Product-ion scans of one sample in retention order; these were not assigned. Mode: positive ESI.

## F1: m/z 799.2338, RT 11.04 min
799.236:100 750.538:30 750.868:22 687.154:19 687.497:13 751.205:9 750.203:8 165.113:8 686.828:8 687.834:7 751.556:6 737.522:6 751.517:5 548.382:4

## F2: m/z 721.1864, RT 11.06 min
721.186:100 701.840:8 701.500:5 431.296:3 447.307:3 518.360:3 117.093:3 322.212:2 702.507:2 108.091:2 718.999:2 719.488:2 175.142:2 402.273:2

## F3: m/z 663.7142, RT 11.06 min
663.717:100 158.969:24 402.265:10 255.070:9 400.276:9 446.292:9 417.781:9 175.142:8 144.084:8 615.934:8 583.931:8 377.242:7 570.389:7 389.260:7

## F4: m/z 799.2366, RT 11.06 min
799.235:100 687.159:10 735.532:9 687.491:8 750.871:7 750.541:7 686.821:6 735.859:4 750.189:4 468.836:4 751.877:4 751.550:3 751.206:3 677.219:3

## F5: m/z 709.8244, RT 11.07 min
687.161:100 686.826:80 687.494:67 687.833:33 706.844:32 706.508:24 707.178:18 707.992:16 688.163:14 706.179:14 707.498:12 688.050:12 674.977:9 707.736:7

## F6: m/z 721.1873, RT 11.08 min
721.188:100 402.271:3 460.326:2 701.835:2 175.139:2 447.310:2 317.209:2 219.166:2 380.267:2 518.858:2 409.278:1 371.249:1 718.755:1 503.339:1

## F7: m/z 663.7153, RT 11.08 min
663.716:100 158.972:7 519.362:6 525.873:5 613.924:5 497.343:5 424.792:5 186.131:5 581.380:4 505.329:4 389.264:4 255.178:4 510.363:4 650.946:4

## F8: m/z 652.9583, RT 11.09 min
652.959:100 319.182:11 490.344:10 482.330:8 417.279:8 649.470:8 450.967:7 460.299:7 410.268:7 533.360:7 375.758:7 453.817:7 623.011:7 445.307:6

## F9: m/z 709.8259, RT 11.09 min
687.161:100 686.826:85 706.844:77 706.511:58 706.172:57 707.181:47 687.832:47 687.493:46 707.851:16 707.513:16 688.158:11 431.293:10 708.238:8 186.130:8

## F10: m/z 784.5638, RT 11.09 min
784.564:100 736.193:24 735.858:23 736.523:15 735.527:15 687.160:5 117.093:5 736.867:4 352.230:4 687.482:4 497.332:4 380.264:3 737.519:3 737.192:3

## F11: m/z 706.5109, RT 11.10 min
706.511:100 686.826:25 687.160:13 687.498:8 687.831:5 175.140:4 438.302:4 702.839:3 467.330:3 409.785:3 389.265:3 679.487:3 554.895:3 687.965:3

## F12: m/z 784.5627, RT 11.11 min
784.562:100 735.864:12 736.197:10 736.532:9 735.533:8 736.870:4 687.168:4 468.322:3 735.712:3 740.747:3 497.845:3 505.352:3 504.336:3 720.855:3

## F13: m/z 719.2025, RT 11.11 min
402.278:100 518.358:99 433.293:89 438.802:76 467.328:74 491.338:72 489.331:70 547.888:68 117.095:65 547.385:63 716.522:63 375.249:62 549.384:61 447.309:60

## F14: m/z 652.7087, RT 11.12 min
652.708:100 606.426:13 642.445:8 425.274:7 635.440:7 383.260:7 540.378:6 526.896:6 475.325:6 425.776:6 555.384:6 466.320:5 421.284:5 647.279:5

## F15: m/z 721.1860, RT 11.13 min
721.186:100 438.298:2 467.321:1 409.281:1 402.273:1 505.351:1 380.265:1 518.859:1 313.207:1 460.318:1 389.266:1 489.339:1 496.345:1 554.394:1

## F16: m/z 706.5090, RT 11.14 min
706.510:100 686.824:7 438.302:4 687.160:4 496.347:3 409.283:3 679.481:3 233.182:2 389.266:2 525.368:2 380.257:2 687.496:2 108.086:2 621.444:2

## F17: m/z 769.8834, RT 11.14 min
769.884:100 721.517:23 721.183:18 720.846:13 721.856:9 722.188:9 504.843:5 706.176:5 389.258:5 722.576:5 342.225:4 750.202:4 678.984:4 417.284:4

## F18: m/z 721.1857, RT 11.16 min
721.186:100 467.326:2 489.337:1 380.260:1 431.295:1 460.314:1 402.274:1 389.261:1 518.363:1 496.352:1 563.395:1 547.385:1 621.440:1 679.485:1

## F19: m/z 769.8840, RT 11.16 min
769.887:100 721.185:12 720.848:12 721.519:11 721.857:5 223.150:3 621.446:2 453.808:2 679.484:2 733.264:2 226.959:2 722.526:2 754.529:2 117.097:2

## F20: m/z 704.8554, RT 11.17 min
351.233:100 701.829:99 389.263:91 496.347:65 438.303:64 679.485:63 447.309:56 467.324:55 563.399:51 467.828:51 496.845:49 583.413:49 409.279:45 409.781:44

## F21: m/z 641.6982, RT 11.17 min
641.699:100 562.393:9 432.280:9 533.372:9 639.437:8 625.369:7 89.064:7 569.384:7 117.087:7 490.814:7 337.219:6 374.744:6 359.249:6 382.741:6

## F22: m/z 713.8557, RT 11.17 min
489.336:100 711.494:94 467.326:79 711.244:73 710.986:72 711.743:72 402.275:67 711.834:61 447.306:59 518.354:55 460.322:53 431.295:52 460.822:50 496.350:48

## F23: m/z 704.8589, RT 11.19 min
409.281:100 447.309:92 438.303:91 505.354:73 496.348:72 389.268:71 467.830:66 313.212:60 563.400:56 467.326:56 409.787:55 679.488:55 701.499:51 438.809:44

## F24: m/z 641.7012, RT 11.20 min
641.699:100 373.249:12 447.313:12 468.318:12 613.432:12 467.325:8 502.680:8 547.310:8 453.323:8 498.326:8 460.316:8 448.308:8 432.277:7 443.978:7

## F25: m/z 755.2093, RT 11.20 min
755.213:100 706.510:27 706.850:27 706.179:16 707.178:16 707.516:10 380.253:7 711.252:7 735.533:5 736.204:5 735.859:5 201.141:5 468.331:5 711.489:5

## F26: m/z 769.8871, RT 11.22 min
769.888:100 721.519:9 721.182:7 721.850:4 438.304:3 496.350:3 533.362:2 533.867:2 525.361:2 117.095:2 706.194:2 722.176:2 417.279:2 388.262:2

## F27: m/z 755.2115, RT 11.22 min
755.210:100 706.513:20 706.843:16 706.176:12 707.175:7 707.514:6 735.855:3 117.096:3 737.530:3 563.411:3 712.029:2 702.070:2 735.501:2 380.263:2

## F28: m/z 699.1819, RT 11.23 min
409.284:100 438.303:97 467.323:72 380.261:60 447.311:60 496.348:57 438.807:55 117.093:45 389.266:42 409.783:41 351.240:41 371.248:39 525.367:35 467.828:34

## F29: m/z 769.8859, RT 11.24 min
769.887:100 721.186:7 721.514:6 721.852:5 706.505:4 720.850:3 438.798:3 438.308:3 706.170:2 117.096:2 417.280:2 533.355:2 165.108:2 409.777:2

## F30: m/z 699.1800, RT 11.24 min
438.305:100 438.809:99 380.261:96 467.821:96 505.354:83 409.283:74 467.326:58 525.373:54 496.852:52 496.349:51 186.132:51 351.236:46 447.309:42 554.891:42

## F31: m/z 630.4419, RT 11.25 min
630.448:100 570.387:32 158.968:27 375.244:24 554.902:24 417.294:22 594.165:22 610.814:22 345.247:20 359.234:20 483.299:20 548.394:20 593.434:20 117.100:20

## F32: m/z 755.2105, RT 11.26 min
755.210:100 706.839:13 706.512:11 706.174:7 707.178:5 707.520:3 447.307:2 525.377:2 679.488:2 482.336:1 409.280:1 706.652:1 736.742:1 186.132:1

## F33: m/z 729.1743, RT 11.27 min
706.512:100 706.173:72 706.843:62 707.175:31 707.516:12 726.185:10 726.536:8 708.181:6 727.165:5 706.109:5 689.236:4 707.846:4 706.617:4 707.371:4

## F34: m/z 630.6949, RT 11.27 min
630.691:100 101.063:16 470.691:15 101.103:15 595.380:15 108.090:14 412.281:14 498.348:14 461.314:13 386.930:13 447.308:13 483.316:13 438.782:13 525.873:12

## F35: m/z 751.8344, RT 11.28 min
706.507:100 706.174:82 706.845:71 707.181:34 707.511:14 447.307:11 380.256:10 679.491:9 737.533:8 511.359:8 496.345:8 453.807:8 709.504:8 713.509:8

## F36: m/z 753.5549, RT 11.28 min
706.176:100 706.508:76 706.846:44 707.176:28 424.288:15 707.509:14 389.265:10 482.331:9 482.833:8 651.451:8 525.363:8 540.877:7 409.278:7 598.920:7

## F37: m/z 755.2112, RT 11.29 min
755.212:100 706.508:15 706.842:12 706.175:5 707.181:2 707.508:2 453.304:2 511.355:2 540.379:2 540.878:2 424.284:2 593.414:2 395.267:1 419.276:1

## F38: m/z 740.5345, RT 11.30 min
740.535:100 720.851:16 721.518:13 721.185:10 737.055:6 700.246:6 525.379:6 687.164:5 175.146:5 489.833:5 737.260:5 711.488:4 447.313:4 158.972:4

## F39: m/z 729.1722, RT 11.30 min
706.511:100 706.843:72 706.176:55 707.180:21 726.187:18 707.515:13 725.520:11 726.519:9 725.861:8 706.993:7 726.864:7 706.787:5 708.177:5 707.851:5

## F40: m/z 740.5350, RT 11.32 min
740.534:100 720.858:8 721.184:6 721.509:5 380.252:4 700.501:4 518.361:3 402.272:3 737.258:3 721.855:3 724.537:3 431.802:3 700.230:3 409.281:3

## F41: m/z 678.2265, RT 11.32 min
678.227:100 663.457:15 663.711:13 467.322:10 657.463:9 676.491:9 338.216:9 395.259:8 305.189:7 581.408:7 578.413:7 158.096:7 450.988:7 89.069:7

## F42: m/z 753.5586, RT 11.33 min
706.178:100 706.511:76 706.843:59 707.183:31 511.352:19 409.283:14 447.305:12 707.518:12 438.306:12 366.242:12 424.284:12 453.315:12 453.824:11 460.312:10

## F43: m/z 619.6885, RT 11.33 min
619.686:100 270.986:26 438.302:22 221.009:20 478.006:20 558.035:18 413.985:17 541.023:17 458.019:17 505.228:17 526.357:17 373.996:16 540.378:16 601.038:16

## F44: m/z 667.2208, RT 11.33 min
667.216:100 664.212:16 158.973:15 475.320:12 374.245:12 504.346:10 435.273:10 403.269:10 606.403:10 174.136:9 589.735:8 333.202:8 504.005:8 386.262:8

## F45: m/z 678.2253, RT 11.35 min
678.224:100 605.916:12 525.358:10 327.235:9 675.023:8 427.150:7 657.000:7 419.280:7 205.159:7 642.447:7 664.235:7 435.967:6 99.085:6 527.361:6

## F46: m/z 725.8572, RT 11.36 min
725.857:100 706.510:32 706.176:31 706.841:14 707.171:9 409.282:6 525.866:5 705.999:5 447.300:4 117.093:4 722.183:4 273.193:4 215.149:4 722.510:4

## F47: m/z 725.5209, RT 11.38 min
725.522:100 706.174:14 706.514:14 438.296:10 706.840:10 447.308:7 525.373:6 707.187:4 186.131:4 409.277:4 351.236:4 583.919:4 438.807:4 689.714:4

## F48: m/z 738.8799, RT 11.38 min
431.292:100 373.252:88 460.317:83 117.095:74 380.761:69 433.290:69 736.758:68 467.326:67 489.343:66 496.350:62 518.872:60 736.514:59 389.265:57 518.351:57

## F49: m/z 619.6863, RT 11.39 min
619.690:100 540.022:57 558.036:31 436.283:29 435.268:27 233.179:27 478.013:27 331.968:26 617.433:26 158.109:23 105.988:23 547.439:23 488.900:22 616.433:22

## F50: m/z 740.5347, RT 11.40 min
740.536:100 438.307:3 186.132:2 467.328:2 737.520:2 402.279:2 491.344:2 431.298:1 525.864:1 175.139:1 117.095:1 489.341:1 547.382:1 723.518:1

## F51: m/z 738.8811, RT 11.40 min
467.324:100 737.006:96 518.364:91 373.248:88 409.280:84 679.479:84 438.302:80 505.355:78 375.249:77 431.798:74 431.297:74 491.346:73 554.897:71 389.265:71

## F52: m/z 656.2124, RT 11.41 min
656.213:100 446.300:18 519.363:13 117.096:12 148.984:12 628.453:11 653.444:10 619.700:9 652.714:9 575.408:9 454.097:9 654.477:9 487.355:9 365.247:9

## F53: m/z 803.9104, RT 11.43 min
803.911:100 755.209:11 740.198:7 467.320:6 740.544:6 754.882:6 725.512:5 755.884:5 745.517:5 417.782:5 497.338:5 725.855:4 496.345:4 468.817:4

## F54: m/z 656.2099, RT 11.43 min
656.215:100 475.325:15 592.408:11 497.334:10 620.434:10 148.995:9 382.194:8 387.925:8 438.312:8 556.370:8 373.245:7 522.688:7 550.743:7 474.308:7

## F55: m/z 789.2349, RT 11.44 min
789.234:100 740.529:25 740.195:22 740.860:19 741.204:14 741.534:6 177.126:6 741.550:5 740.944:5 737.536:5 117.094:5 533.379:5 563.394:5 707.173:5

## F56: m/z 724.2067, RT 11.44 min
496.350:100 467.325:100 409.279:98 380.263:90 438.310:90 679.489:71 721.181:64 447.311:60 525.367:60 720.847:59 505.356:58 313.209:56 554.388:52 331.219:49

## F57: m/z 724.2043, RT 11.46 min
438.300:100 409.280:92 496.350:86 467.330:83 389.265:73 447.308:73 438.809:68 621.439:62 525.369:62 380.266:61 467.825:61 563.402:60 720.861:53 721.514:53

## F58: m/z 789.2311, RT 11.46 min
789.235:100 740.868:21 740.534:18 740.196:8 741.198:7 467.830:4 685.486:4 417.277:4 737.001:4 628.451:4 741.539:4 313.211:3 117.100:3 562.387:3

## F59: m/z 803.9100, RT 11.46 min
803.910:100 468.314:7 755.216:6 755.859:5 725.519:5 505.359:5 725.872:5 740.203:5 375.242:5 621.440:5 507.335:4 789.208:4 755.538:4 739.880:4

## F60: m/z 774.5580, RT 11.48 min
774.558:100 726.191:48 725.858:37 725.525:23 726.860:17 726.523:16 157.109:6 727.181:6 511.850:5 627.423:5 754.875:5 447.319:5 727.225:4 516.385:4

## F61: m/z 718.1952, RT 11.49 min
438.302:100 380.258:57 409.280:52 525.378:50 496.350:40 496.848:39 505.352:37 447.313:37 467.330:36 389.263:35 371.256:32 467.831:31 438.807:30 621.451:28

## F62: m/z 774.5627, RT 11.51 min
774.562:100 725.861:29 725.526:24 726.193:24 726.531:12 726.866:6 448.313:4 380.260:4 598.431:3 754.884:3 726.463:3 727.192:3 554.400:3 569.895:3

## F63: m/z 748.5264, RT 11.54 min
725.865:100 726.193:76 725.529:62 726.529:41 726.864:19 727.202:9 745.547:8 704.239:7 715.003:7 726.397:7 725.944:7 706.157:6 727.118:6 565.402:5

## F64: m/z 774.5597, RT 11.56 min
774.561:100 725.861:21 726.199:15 725.527:9 726.530:8 726.867:6 409.780:3 540.384:3 438.301:3 117.095:2 525.379:2 99.086:2 563.401:2 727.199:2

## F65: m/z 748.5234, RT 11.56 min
726.194:100 725.860:99 726.526:66 725.529:64 726.864:24 727.187:12 745.207:10 745.863:10 715.013:9 726.134:8 373.255:8 746.198:8 746.875:7 714.748:6

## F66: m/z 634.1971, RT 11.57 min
634.202:100 554.396:35 438.815:29 496.358:28 605.213:26 624.149:26 548.870:25 592.356:24 260.144:24 591.104:24 629.300:23 158.972:22 174.079:22 431.303:22

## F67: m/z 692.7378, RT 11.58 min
692.734:100 541.871:22 690.009:21 577.409:17 151.097:16 689.735:16 606.907:16 689.967:15 323.216:15 360.227:15 432.770:15 600.425:14 489.438:14 681.170:14

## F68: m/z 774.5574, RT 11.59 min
774.559:100 725.856:15 726.191:10 725.523:9 726.531:6 726.855:6 453.304:3 431.306:3 554.393:2 518.885:2 243.169:2 342.232:2 460.315:2 727.186:2

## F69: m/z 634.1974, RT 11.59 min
634.195:100 158.968:31 467.825:26 631.486:21 481.321:15 563.391:15 438.302:14 496.354:14 541.289:14 352.226:14 148.985:13 577.374:13 206.019:13 361.238:13

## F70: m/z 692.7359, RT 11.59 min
692.738:100 158.972:12 569.397:11 460.328:11 656.442:11 411.947:10 640.468:10 197.121:9 363.895:9 678.472:9 144.078:9 344.885:9 622.435:9 585.893:8

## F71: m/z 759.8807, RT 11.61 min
759.881:100 525.367:8 740.536:8 740.193:6 679.475:5 467.829:5 739.541:5 740.855:5 438.803:4 402.271:4 525.874:4 380.256:4 371.289:4 724.034:4

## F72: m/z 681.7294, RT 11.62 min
681.729:100 447.310:14 678.725:14 504.333:13 449.292:13 483.985:11 377.250:11 643.031:10 667.084:10 343.228:10 423.783:10 603.129:10 678.471:10 480.789:10

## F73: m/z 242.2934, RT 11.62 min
142.164:100 242.293:29 143.165:22 186.228:21 100.115:19 107.977:15 184.211:15 226.115:14 114.959:12 92.958:12 187.233:11 200.892:11 225.163:11 210.887:11

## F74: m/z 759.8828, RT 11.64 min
759.883:100 740.518:4 179.124:3 460.317:3 117.093:3 525.356:3 491.330:2 495.832:2 549.387:2 431.806:2 621.424:2 467.334:2 438.298:2 389.263:2

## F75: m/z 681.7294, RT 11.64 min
681.731:100 644.943:9 255.159:9 452.902:8 583.401:7 678.724:7 678.475:7 343.226:7 349.233:6 584.406:6 366.249:6 577.517:6 658.121:6 662.965:6

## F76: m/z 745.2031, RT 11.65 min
745.205:100 725.521:48 725.855:35 726.194:19 726.523:11 467.325:11 725.432:8 409.282:8 726.874:6 738.577:6 448.322:5 554.396:5 506.435:5 442.245:5

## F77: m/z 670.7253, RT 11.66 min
670.721:100 668.434:15 162.998:14 656.980:13 667.424:13 331.031:10 607.426:10 513.695:10 363.235:9 233.186:9 262.154:9 387.748:9 431.281:8 450.304:8

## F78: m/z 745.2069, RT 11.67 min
745.208:100 725.858:44 725.525:42 313.209:9 679.485:7 438.302:7 726.504:7 726.190:7 273.197:7 525.369:6 726.539:5 467.339:5 409.283:5 622.439:5

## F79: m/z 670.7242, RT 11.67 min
670.725:100 667.435:16 446.302:14 667.222:11 468.314:11 577.896:10 668.444:10 521.344:10 424.276:9 644.652:9 87.065:9 667.962:9 661.228:9 417.292:8

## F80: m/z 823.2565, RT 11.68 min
823.260:100 774.903:38 774.563:33 774.218:30 775.243:22 409.288:18 775.548:18 774.847:16 126.912:14 775.332:14 775.880:14 644.138:13 779.062:13 732.863:13

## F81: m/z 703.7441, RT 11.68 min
703.750:100 460.323:27 342.233:24 301.236:18 504.019:18 595.728:16 371.253:16 468.813:16 671.203:15 670.984:15 487.685:15 354.889:14 466.328:14 467.334:14

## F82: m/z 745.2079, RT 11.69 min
745.208:100 726.187:9 725.859:8 725.526:5 525.370:5 438.309:3 563.399:3 726.529:3 447.312:3 554.395:3 380.262:3 737.526:3 117.098:3 467.825:3

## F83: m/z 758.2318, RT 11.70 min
518.872:100 375.247:67 754.884:67 402.279:54 380.262:53 576.904:50 505.356:47 489.344:47 433.292:46 431.286:45 380.759:44 186.132:43 315.203:43 409.283:42

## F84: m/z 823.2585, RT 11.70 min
823.260:100 774.220:12 488.339:11 313.205:11 817.995:11 315.203:11 775.235:10 740.525:10 439.295:9 759.548:9 704.005:9 774.557:9 778.706:9 774.894:9

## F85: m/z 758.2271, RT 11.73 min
496.350:100 186.128:68 467.327:63 460.320:58 438.296:50 755.885:48 373.247:47 723.504:46 447.313:43 315.203:42 351.240:42 432.294:42 605.422:42 754.547:41

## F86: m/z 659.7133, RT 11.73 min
659.714:100 88.993:20 103.077:18 374.243:16 565.732:16 655.953:16 480.338:15 555.386:15 645.445:15 440.977:15 477.336:15 197.131:15 352.736:15 365.108:15

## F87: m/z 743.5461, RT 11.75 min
496.849:100 438.301:96 409.780:86 389.263:83 467.325:80 409.281:68 447.308:67 563.394:65 380.256:64 496.343:58 740.526:56 740.862:52 729.259:51 351.236:49

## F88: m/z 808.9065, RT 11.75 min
808.907:100 759.882:38 760.546:31 760.209:29 760.874:28 759.541:19 162.999:18 760.398:13 725.549:13 744.858:13 740.550:13 760.966:12 621.437:12 660.704:12

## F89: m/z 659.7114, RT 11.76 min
659.708:100 175.138:20 533.371:20 612.418:19 595.397:17 381.250:15 656.221:14 306.204:14 468.808:14 357.233:13 518.364:13 653.453:13 191.142:13 402.771:13

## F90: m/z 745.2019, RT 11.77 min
745.202:100 438.301:4 409.281:3 737.531:3 467.321:2 505.352:2 496.347:2 351.241:2 447.308:2 525.372:2 410.285:2 175.139:2 380.262:2 389.261:2

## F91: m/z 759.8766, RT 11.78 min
759.876:100 496.342:3 489.334:3 729.251:3 737.526:2 373.251:2 351.240:2 380.255:2 496.826:2 467.323:2 605.408:2 186.129:2 409.784:2 460.820:2

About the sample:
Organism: Mus musculus
Mass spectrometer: maXis
Sample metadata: material: feces; treatment: GOS in drinking water; time: day of treatment: d4; method: C18 reverse phase, positive ESI LC-MS/MS; treatment stage: Treatment
Keywords: Metabolomics
MassIVE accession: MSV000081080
